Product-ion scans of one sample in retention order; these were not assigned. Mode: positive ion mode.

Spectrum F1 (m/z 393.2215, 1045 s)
100.114|0.08 110.065|0.10 114.090|0.13 118.084|0.10 120.079|0.10
128.107|1.00 129.111|0.15 136.076|0.05 140.074|0.05 164.109|0.19
165.111|0.05 168.134|0.05 172.099|0.09 179.049|0.05 182.120|0.05
183.127|0.07 187.049|0.05 192.967|0.05 194.122|0.05 196.142|0.05
197.015|0.06 201.122|0.05 201.145|0.05 212.128|0.07 227.177|0.07
230.137|0.22 232.118|0.05 233.130|0.05 242.163|0.05 255.137|0.05
258.133|0.05 264.181|0.05 264.892|0.06 265.099|0.05 271.165|0.05
273.181|0.07

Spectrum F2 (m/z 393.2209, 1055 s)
114.091|1.00 115.098|0.14 118.087|0.07 120.084|0.11 126.054|0.06
128.107|0.61 129.110|0.06 132.013|0.05 132.101|0.10 136.076|0.08
149.022|0.10 150.089|0.08 156.064|0.07 157.059|0.05 164.107|0.19
165.113|0.05 169.139|0.06 172.144|0.05 174.115|0.10 179.124|0.07
184.103|0.05 185.171|0.05 196.131|0.05 198.112|0.16 199.116|0.08
212.132|0.07 216.125|0.18 217.130|0.05 230.138|0.30 231.138|0.10
258.066|0.05 259.038|0.06 273.178|0.15 302.111|0.05 309.183|0.09
378.165|0.05

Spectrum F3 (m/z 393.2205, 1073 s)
114.092|1.00 115.099|0.05 123.119|0.06 128.108|0.23 129.064|0.06
129.106|0.06 132.100|0.06 133.048|0.06 149.023|0.06 150.091|0.19
156.064|0.08 174.115|0.07 180.104|0.08 194.120|0.11 198.117|0.12
201.009|0.06 201.130|0.06 202.071|0.06 204.020|0.06 208.081|0.07
210.108|0.06 216.121|0.13 217.125|0.06 218.090|0.06 227.171|0.04
229.174|0.04 230.136|0.05 263.176|0.06 273.186|0.04 281.093|0.07
309.177|0.08 346.175|0.06 350.130|0.06 358.299|0.06 390.168|0.06

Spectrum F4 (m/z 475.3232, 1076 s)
93.866|0.09 120.077|0.05 126.091|0.05 170.092|0.05 183.150|0.11
201.134|0.05 212.137|0.06 214.094|0.04 226.047|0.05 227.179|0.05
229.161|0.08 231.113|0.07 237.124|0.05 242.039|0.05 244.132|0.05
249.122|0.05 253.149|0.05 258.148|0.04 259.061|0.07 263.139|0.13
265.118|0.04 273.130|0.05 282.130|0.07 285.118|0.05 295.075|0.05
299.112|0.05 314.191|0.06 321.030|0.05 360.189|0.05 415.272|0.05
438.144|0.05 475.326|1.00

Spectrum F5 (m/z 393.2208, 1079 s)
86.096|0.07 94.063|0.08 106.062|0.07 114.091|1.00 115.095|0.22
120.079|0.11 128.109|0.11 132.097|0.07 138.097|0.07 147.042|0.07
149.022|0.08 150.091|0.18 166.052|0.08 174.114|0.29 177.116|0.07
180.103|0.11 195.072|0.07 198.112|0.09 198.147|0.08 203.072|0.07
206.081|0.07 210.110|0.13 216.125|0.20 222.954|0.07 231.172|0.11
241.124|0.07 241.155|0.07 251.206|0.07 264.100|0.07 273.178|0.16
274.178|0.09 294.112|0.08 309.183|0.10 310.175|0.07 336.893|0.09
341.132|0.07

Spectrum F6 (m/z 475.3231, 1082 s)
114.091|0.03 120.091|0.03 130.106|0.03 158.965|0.03 179.041|0.03
181.101|0.03 182.042|0.04 186.023|0.03 199.105|0.06 202.116|0.03
211.143|0.04 212.035|0.03 214.105|0.03 228.139|0.05 229.149|0.03
232.092|0.02 249.194|0.03 252.102|0.03 253.098|0.03 263.147|0.06
278.141|0.03 306.144|0.03 309.122|0.03 324.083|0.03 351.102|0.03
360.194|0.02 376.180|0.03 417.219|0.03 456.210|0.03 458.885|0.03
475.327|1.00

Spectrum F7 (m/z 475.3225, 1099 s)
102.053|0.07 135.095|0.06 155.089|0.07 173.022|0.06 176.122|0.06
183.114|0.07 188.068|0.06 195.080|0.07 201.120|0.06 209.096|0.06
210.051|0.07 210.089|0.06 223.065|0.07 223.089|0.08 241.199|0.06
248.112|0.07 270.168|0.07 286.164|0.07 335.130|0.07 342.902|0.06
369.080|0.07 379.148|0.06 399.171|0.04 475.327|1.00

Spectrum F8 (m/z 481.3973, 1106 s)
110.071|0.05 120.082|0.12 123.116|0.21 124.120|0.07 140.083|0.08
140.144|1.00 141.073|0.08 141.150|0.12 155.081|0.07 158.961|0.06
167.079|0.07 175.083|0.07 188.071|0.07 207.153|0.07 224.111|0.07
230.133|0.06 231.079|0.07 239.143|0.07 256.087|0.07 264.058|0.06
268.090|0.07 270.083|0.07 271.081|0.05 289.087|0.09 342.266|0.45
343.265|0.11 479.250|0.07 481.402|0.83

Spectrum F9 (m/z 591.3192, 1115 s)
128.107|0.25 133.057|0.07 143.121|0.07 145.057|0.07 197.168|0.07
199.179|0.09 203.104|1.00 204.108|0.10 205.103|0.07 212.128|0.26
214.166|0.07 227.187|0.07 229.104|0.07 230.145|0.10 232.123|0.07
235.144|0.11 241.189|0.13 248.148|0.09 251.173|0.07 263.109|0.09
267.260|0.07 269.190|0.18 298.225|0.08 304.171|0.07 305.181|0.14
313.085|0.07 317.902|0.09 319.169|0.07 351.187|0.08 358.145|0.08
359.131|0.07 361.236|0.12 383.185|0.07 384.135|0.07 478.749|0.07
491.175|0.07

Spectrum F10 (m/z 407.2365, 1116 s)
95.048|0.07 112.111|0.08 113.057|0.07 123.044|0.07 123.059|0.07
126.057|0.07 128.108|1.00 129.106|0.07 130.085|0.07 132.102|0.14
133.101|0.07 134.096|0.07 150.130|0.07 152.113|0.09 161.106|0.10
164.109|0.16 174.116|0.12 187.090|0.07 188.098|0.07 194.116|0.07
196.136|0.09 198.108|0.07 199.182|0.08 210.106|0.07 219.068|0.07
228.142|0.08 230.136|0.26 241.181|0.07 255.181|0.07 258.127|0.07
277.114|0.10 287.194|0.09 297.227|0.07 307.168|0.08 310.144|0.07
323.196|0.11

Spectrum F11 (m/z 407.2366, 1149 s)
98.095|0.03 109.032|0.04 115.042|0.03 116.006|0.04 120.043|0.03
121.030|0.04 122.093|0.04 128.108|1.00 129.110|0.24 130.118|0.03
132.102|0.14 136.037|0.03 149.025|0.03 149.132|0.03 152.107|0.03
156.068|0.04 156.101|0.03 157.111|0.04 160.038|0.03 164.106|0.10
168.103|0.04 174.054|0.04 174.113|0.11 194.121|0.04 210.106|0.04
212.126|0.09 230.140|0.22 231.150|0.04 241.188|0.08 242.092|0.04
242.197|0.04 245.193|0.07 248.145|0.05 287.195|0.08 324.196|0.04
324.248|0.03

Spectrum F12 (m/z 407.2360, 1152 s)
98.097|0.05 100.076|0.05 120.080|0.05 122.062|0.05 128.107|1.00
129.112|0.12 132.101|0.05 142.079|0.06 149.030|0.08 156.066|0.05
160.063|0.05 163.025|0.05 163.099|0.05 165.057|0.05 168.101|0.05
174.103|0.05 188.071|0.10 195.192|0.05 196.144|0.07 212.099|0.05
212.125|0.05 215.151|0.05 218.071|0.05 223.142|0.05 229.101|0.06
230.140|0.18 231.139|0.10 241.193|0.05 245.193|0.05 248.151|0.05
255.066|0.12 274.097|0.05 277.094|0.05 323.200|0.07 324.192|0.07
355.085|0.05

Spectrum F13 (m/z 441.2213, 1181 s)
100.114|0.08 105.069|0.06 110.097|0.06 120.079|0.14 126.064|0.07
128.108|1.00 129.113|0.12 130.112|0.05 138.055|0.05 162.090|0.10
164.107|0.10 166.088|0.12 168.108|0.07 172.139|0.07 177.114|0.06
189.136|0.05 197.157|0.06 208.098|0.14 211.107|0.07 212.126|0.11
227.137|0.05 227.179|0.06 230.142|0.08 231.146|0.05 232.099|0.05
234.057|0.06 244.102|0.05 245.037|0.05 246.152|0.06 248.142|0.08
274.105|0.09 275.172|0.13 281.097|0.07 310.074|0.08 321.175|0.07
357.190|0.10

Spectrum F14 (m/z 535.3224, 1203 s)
102.068|0.23 124.082|0.50 131.071|0.22 133.086|0.54 134.090|0.14
144.079|0.08 146.093|0.19 147.105|0.08 155.100|0.40 166.091|0.14
168.111|0.09 177.112|1.00 178.116|0.05 188.103|0.17 197.107|0.07
199.125|0.07 201.122|0.10 210.114|0.09 211.119|0.09 221.138|0.14
232.137|0.08 241.035|0.07 243.074|0.09 254.146|0.07 255.149|0.08
265.164|0.07 283.168|0.06 283.176|0.05 328.884|0.09 370.686|0.07
391.183|0.07 415.248|0.09 459.270|0.07

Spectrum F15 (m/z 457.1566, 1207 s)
102.065|0.08 154.156|0.06 181.002|0.08 181.088|0.07 209.106|0.07
227.157|0.07 240.970|0.06 270.134|0.06 279.080|0.06 293.076|0.07
306.088|0.06 325.050|0.06 339.130|0.18 365.113|0.05 383.116|0.09
439.149|0.05 457.158|1.00

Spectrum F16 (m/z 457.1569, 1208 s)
140.045|0.08 144.077|0.12 173.996|0.07 174.072|0.05 188.073|0.05
200.066|0.06 221.111|0.05 231.061|0.07 251.080|0.06 261.193|0.06
265.170|0.06 308.102|0.05 339.137|0.08 365.109|0.11 366.109|0.07
383.119|0.17 393.064|0.06 400.073|0.07 437.357|0.06 442.098|0.06
455.174|0.06 457.159|1.00

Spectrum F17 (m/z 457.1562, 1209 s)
102.059|0.09 133.088|0.10 144.074|0.11 145.081|0.08 147.039|0.09
150.042|0.07 166.091|0.09 191.057|0.07 201.066|0.07 219.115|0.08
229.161|0.07 265.102|0.07 284.139|0.09 293.066|0.07 293.141|0.08
305.136|0.09 336.039|0.05 339.133|0.14 342.125|0.07 365.118|0.05
366.111|0.10 383.123|0.17 439.147|0.12 440.150|0.06 457.160|1.00

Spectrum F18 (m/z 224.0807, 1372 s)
92.968|0.04 95.037|0.05 104.053|0.04 118.954|0.04 122.029|0.04
125.044|0.04 128.051|0.03 140.055|0.04 146.062|0.04 153.046|0.04
169.077|0.04 170.055|0.03 171.057|0.05 172.063|0.04 178.059|0.04
179.061|1.00 180.064|0.33 181.074|0.26 184.974|0.04 195.967|0.05
196.087|0.04 197.072|0.14 207.057|0.17 208.057|0.08 224.084|0.07

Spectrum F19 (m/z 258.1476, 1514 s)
107.056|0.05 118.067|0.05 120.047|0.06 121.030|0.05 129.067|0.05
130.065|0.10 145.053|0.08 146.057|0.05 146.093|0.05 158.062|0.15
159.069|0.25 160.075|0.09 162.059|0.06 163.059|0.05 172.077|0.20
174.053|0.05 175.061|0.12 176.069|0.05 183.070|0.15 184.077|0.40
185.083|0.12 186.056|0.10 186.088|0.05 197.088|0.05 198.092|1.00
198.128|0.05 199.097|0.15 200.099|0.08 202.099|0.05 210.100|0.05
212.106|0.14 213.119|0.10 226.125|0.05 228.127|0.05 240.138|0.09
258.150|0.09

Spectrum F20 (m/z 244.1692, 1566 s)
130.064|0.11 144.086|0.06 146.057|0.04 146.076|0.05 158.054|0.05
159.069|1.00 160.074|0.15 168.081|0.09 169.084|0.08 172.076|0.54
173.085|0.15 183.069|0.04 184.076|0.49 185.079|0.15 186.091|0.13
242.151|0.11 244.169|0.81

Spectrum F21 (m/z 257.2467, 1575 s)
89.051|0.08 116.046|0.05 120.044|0.11 129.126|0.06 130.058|0.06
144.045|0.07 145.050|0.06 147.993|0.06 158.063|0.12 159.068|1.00
162.054|0.29 171.073|0.06 172.079|0.34 173.084|0.05 175.062|0.09
176.072|0.13 184.081|0.05 186.059|0.07 186.092|0.35 187.063|0.07
189.867|0.06 200.104|0.13 214.041|0.05 214.119|0.06 242.161|0.06

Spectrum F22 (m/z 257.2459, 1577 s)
102.091|0.04 115.055|0.04 116.050|0.07 120.040|0.03 130.070|0.04
132.052|0.04 144.044|0.08 146.061|0.04 158.062|0.14 159.068|1.00
162.055|0.20 172.075|0.27 173.086|0.06 175.064|0.09 176.066|0.04
184.070|0.06 186.091|0.26 200.108|0.04 212.082|0.04 214.126|0.04
242.158|0.03

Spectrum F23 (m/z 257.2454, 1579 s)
116.052|0.03 130.065|0.05 143.081|0.03 144.044|0.10 146.062|0.04
158.060|0.14 159.068|1.00 162.055|0.30 172.076|0.24 173.086|0.05
175.064|0.05 176.070|0.04 186.092|0.50 200.106|0.04 214.127|0.06
242.154|0.05

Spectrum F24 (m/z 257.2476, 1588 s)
120.043|0.03 130.064|0.04 144.045|0.07 146.059|0.05 158.061|0.15
159.068|1.00 162.055|0.25 172.077|0.33 173.082|0.04 175.062|0.06
176.068|0.06 184.077|0.07 186.092|0.30 188.005|0.03 200.109|0.08
214.127|0.05 242.153|0.03

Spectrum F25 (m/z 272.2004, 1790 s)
146.059|0.02 159.068|0.52 160.072|0.09 161.079|0.02 168.079|0.03
172.076|0.24 173.082|0.05 184.076|0.19 185.083|0.14 186.090|0.06
198.090|0.02 270.185|0.10 272.201|1.00

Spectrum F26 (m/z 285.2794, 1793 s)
120.046|0.04 130.064|0.04 144.044|0.07 145.051|0.04 158.060|0.12
159.068|1.00 160.074|0.03 162.055|0.38 172.075|0.32 173.086|0.06
175.061|0.12 176.070|0.05 186.091|0.27 200.105|0.05 214.121|0.06
270.185|0.05

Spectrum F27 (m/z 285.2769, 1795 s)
144.045|0.06 158.058|0.03 159.069|1.00 159.121|0.03 162.055|0.25
172.077|0.22 173.083|0.03 175.062|0.07 176.071|0.06 184.076|0.03
186.091|0.28 200.107|0.13 214.121|0.11 228.137|0.04 270.186|0.05

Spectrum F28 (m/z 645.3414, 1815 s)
145.086|0.06 158.966|0.06 202.074|0.07 211.135|0.09 226.951|0.07
229.116|0.08 257.907|0.07 315.105|0.44 316.111|0.07 330.226|0.06
333.124|0.12 353.230|0.62 354.236|0.10 357.186|0.10 475.214|0.12
477.219|0.10 499.292|0.23 500.273|0.05 501.300|0.09 503.247|0.21
504.250|0.07 505.255|0.06 645.347|1.00

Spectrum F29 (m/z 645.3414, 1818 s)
135.118|0.05 158.968|0.03 169.045|0.04 183.099|0.04 184.057|0.05
189.153|0.05 211.132|0.04 227.203|0.06 230.056|0.04 236.179|0.04
299.270|0.05 315.109|0.34 316.106|0.10 333.118|0.04 353.230|0.54
354.235|0.19 355.233|0.04 357.189|0.05 373.309|0.03 391.301|0.09
392.308|0.05 394.892|0.05 475.208|0.08 476.216|0.07 499.287|0.24
500.291|0.12 503.246|0.10 504.250|0.10 505.262|0.05 541.313|0.05
645.348|1.00

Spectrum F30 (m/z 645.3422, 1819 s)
122.014|0.04 124.076|0.03 126.095|0.04 129.055|0.04 133.087|0.04
138.013|0.04 142.936|0.03 145.107|0.05 157.089|0.05 158.967|0.05
170.053|0.04 171.058|0.04 183.102|0.03 211.134|0.09 240.904|0.03
269.149|0.03 315.104|0.27 316.112|0.05 333.115|0.07 353.232|0.62
354.229|0.19 367.298|0.04 371.222|0.05 374.293|0.04 391.307|0.06
468.309|0.04 475.206|0.12 476.217|0.02 499.290|0.11 500.285|0.17
501.294|0.03 503.244|0.09 504.248|0.04 541.309|0.04 645.348|1.00

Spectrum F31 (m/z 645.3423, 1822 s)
106.052|0.05 139.005|0.06 139.113|0.06 171.138|0.06 213.073|0.05
226.960|0.06 259.099|0.07 315.105|0.22 316.115|0.11 317.108|0.04
353.230|0.69 354.230|0.27 355.233|0.08 391.304|0.07 475.215|0.19
476.217|0.09 499.285|0.22 500.292|0.09 501.284|0.05 503.245|0.14
504.246|0.04 541.308|0.06 642.467|0.04 645.346|1.00

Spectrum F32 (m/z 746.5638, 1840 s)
97.101|0.08 109.106|0.09 135.002|0.08 138.061|0.06 149.130|0.10
184.075|0.29 205.203|0.10 270.975|0.08 285.145|0.09 336.930|0.09
339.292|0.20 341.301|0.08 476.785|0.08 565.447|0.08 605.552|1.00
605.656|0.09 606.555|0.26 607.569|0.20

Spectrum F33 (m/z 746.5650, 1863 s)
109.098|0.07 113.131|0.07 164.001|0.07 184.076|0.14 195.128|0.10
204.087|0.11 247.239|0.08 255.155|0.09 265.260|0.14 267.265|0.11
275.188|0.08 294.938|0.10 308.296|0.11 309.298|0.06 310.312|0.06
339.286|0.05 341.309|0.11 342.304|0.10 430.915|0.06 482.323|0.05
605.547|1.00 606.547|0.44 607.547|0.18

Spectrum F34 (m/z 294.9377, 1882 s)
91.059|0.10 130.062|0.07 145.059|0.06 159.070|1.00 160.075|0.06
172.076|0.81 173.084|0.31 174.088|0.08 183.063|0.08 184.081|0.09
185.084|0.20 186.093|0.14 200.108|0.07 208.811|0.07 210.083|0.10
226.127|0.08 240.144|0.08

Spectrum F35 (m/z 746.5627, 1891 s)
109.104|0.09 153.167|0.07 158.958|0.07 184.071|0.27 197.060|0.08
200.953|0.07 226.952|0.07 265.250|0.11 267.269|0.10 268.941|0.07
294.948|0.10 308.289|0.06 339.293|0.11 340.300|0.08 341.313|0.06
421.281|0.06 446.299|0.05 482.319|0.07 605.548|1.00 606.555|0.31
607.550|0.25 608.574|0.07 632.639|0.07

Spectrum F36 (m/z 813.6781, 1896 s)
104.108|0.04 135.001|0.03 151.081|0.04 184.073|1.00 185.077|0.13
186.078|0.03 200.950|0.11 268.946|0.03 404.904|0.04

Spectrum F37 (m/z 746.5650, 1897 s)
95.087|0.09 135.007|0.07 151.145|0.07 158.964|0.07 184.072|0.15
200.950|0.20 247.242|0.07 265.252|0.08 266.263|0.08 274.097|0.08
308.298|0.05 310.323|0.11 312.315|0.07 331.231|0.07 339.289|0.28
369.232|0.07 440.252|0.09 464.305|0.11 482.322|0.06 483.341|0.15
604.536|0.07 605.402|0.08 605.552|1.00 605.700|0.07 606.553|0.33
607.554|0.09 608.568|0.05

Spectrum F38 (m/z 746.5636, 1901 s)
106.953|0.07 135.122|0.16 151.174|0.09 158.967|0.05 168.067|0.23
184.075|0.09 200.959|0.17 216.059|0.08 247.236|0.06 248.244|0.08
267.268|0.12 274.094|0.09 278.888|0.09 306.945|0.09 308.290|0.09
309.295|0.06 321.290|0.09 339.291|0.05 340.300|0.09 341.302|0.16
404.912|0.08 605.549|1.00 606.131|0.07 606.554|0.52 607.557|0.21
608.571|0.08

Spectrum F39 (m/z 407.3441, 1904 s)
104.112|0.07 120.076|0.09 132.991|0.07 137.134|0.07 157.995|0.07
184.074|1.00 185.080|0.12 225.098|0.07 264.267|0.15 271.025|0.07
382.835|0.07

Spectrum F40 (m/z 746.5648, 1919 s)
158.965|0.12 184.073|0.11 200.950|0.08 204.091|0.07 205.146|0.08
247.242|0.08 264.267|0.14 265.248|0.09 266.967|0.08 267.272|0.07
308.291|0.08 309.310|0.09 341.304|0.15 420.058|0.07 421.265|0.08
446.296|0.07 464.318|0.06 561.420|0.07 564.468|0.07 603.521|0.05
604.497|0.09 605.548|1.00 606.553|0.46 606.722|0.08 607.557|0.19
608.552|0.15 744.249|0.08

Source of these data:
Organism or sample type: Pseudomonas aeruginosa
MS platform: maXis
Preparation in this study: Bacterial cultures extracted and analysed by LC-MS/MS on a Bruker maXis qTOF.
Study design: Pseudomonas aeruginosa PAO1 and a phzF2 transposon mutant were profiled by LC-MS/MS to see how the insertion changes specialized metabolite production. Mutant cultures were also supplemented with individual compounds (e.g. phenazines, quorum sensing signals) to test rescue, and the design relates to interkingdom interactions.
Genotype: phzF2 transposon insertion mutant
Strain: PAO1 phzF2 transposon mutant
Title: Paeruginosa PAO1 - PhzF2 metabolomics
